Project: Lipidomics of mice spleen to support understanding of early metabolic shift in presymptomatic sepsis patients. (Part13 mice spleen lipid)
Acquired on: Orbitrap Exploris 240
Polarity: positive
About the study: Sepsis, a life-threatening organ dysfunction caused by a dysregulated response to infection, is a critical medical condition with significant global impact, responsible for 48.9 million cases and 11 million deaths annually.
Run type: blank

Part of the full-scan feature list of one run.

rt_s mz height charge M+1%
53 299.078 2.8e5 - -
53 371.198 2.4e5 1 25
53 227.022 2.3e5 - -
53 315.093 2.3e5 - -
53 848.516 2.0e5 - -
54 506.267 2.0e6 1 30
54 433.178 1.5e6 1 25
54 225.060 4.7e5 - -
54 530.348 4.1e5 1 37
54 866.556 3.7e5 1 62
54 478.235 3.3e5 1 26
54 251.128 3.2e5 - -
54 450.204 2.9e5 1 28
54 399.045 2.6e5 1 28
54 458.290 2.5e5 - -
54 804.490 2.2e5 1 53
54 434.032 2.0e5 - -
54 579.043 1.9e5 - -
54 248.059 1.7e5 - -
54 407.183 1.4e5 - -
54 430.259 2.5e5 1 27
54 427.265 1.5e5 3 82
56 580.397 2.2e5 2 51
56 381.254 2.1e5 1 31
56 478.322 2.0e5 - -
56 716.437 1.5e5 1 46
56 447.099 2.1e5 1 39
57 310.235 1.0e6 1 16
57 468.390 3.5e5 1 25
57 512.416 3.4e5 1 22
57 556.442 3.0e5 1 25
57 558.385 2.9e5 2 56
57 536.371 2.8e5 2 70
57 424.363 1.9e5 1 21
57 514.359 3.6e5 2 61
57 708.489 1.4e5 - -
58 966.657 2.8e5 1 46
58 664.463 1.7e5 1 49
59 302.305 6.8e5 1 19
59 492.345 5.0e5 2 57
59 922.631 4.8e5 1 50
59 244.227 4.8e5 1 15
59 470.332 6.7e5 2 46
59 616.463 3.2e5 1 34
59 620.437 2.1e5 1 45
59 429.089 1.9e5 1 36
59 510.168 1.6e5 1 49
60 878.604 8.2e5 1 48
60 448.319 6.5e5 2 51
60 576.411 2.5e5 1 33
61 834.578 1.6e6 1 48
61 850.543 4.6e5 1 51
61 572.437 3.7e5 1 36
61 426.306 2.5e5 2 43
61 425.775 2.4e5 2 65
61 296.258 2.1e5 1 20
61 528.411 5.3e5 1 30
61 532.385 2.0e5 1 35
61 577.241 1.7e5 1 36
62 521.992 2.6e5 3 56
62 488.358 1.6e5 - -
63 484.384 7.0e5 1 30
63 355.203 4.7e5 1 22
63 418.353 2.8e5 - -
63 428.293 1.9e5 - -
63 781.982 4.2e5 2 92
63 316.321 3.7e5 - -
63 300.145 2.9e5 - -
63 222.112 2.3e5 - -
64 440.358 9.8e5 1 23
64 672.435 2.8e5 - -
64 316.248 2.6e5 - -
64 229.019 2.3e5 - -
64 526.431 2.2e5 - -
64 357.050 2.1e5 - -
64 228.269 2.0e5 - -
64 255.944 1.5e5 - -
64 623.229 1.4e5 - -
65 227.022 1.8e6 - -
65 248.059 1.7e6 - -
65 282.050 1.6e6 - -
65 207.032 1.3e6 - -
65 283.047 1.1e6 - -
65 406.138 9.0e5 1 33
65 448.185 8.6e5 1 33
65 226.042 7.1e5 1 24
65 283.031 6.7e5 - -
65 341.109 6.6e5 - -
65 227.040 6.3e5 - -
65 250.038 6.3e5 - -
65 322.078 5.6e5 - -
65 229.001 5.3e5 - -
65 420.154 5.1e5 1 25
65 393.106 4.7e5 - -
65 473.064 3.5e5 - -
65 478.177 3.4e5 - -
65 397.098 2.9e5 - -
65 431.064 2.6e5 - -
65 267.036 2.5e5 - -
65 252.017 2.5e5 - -
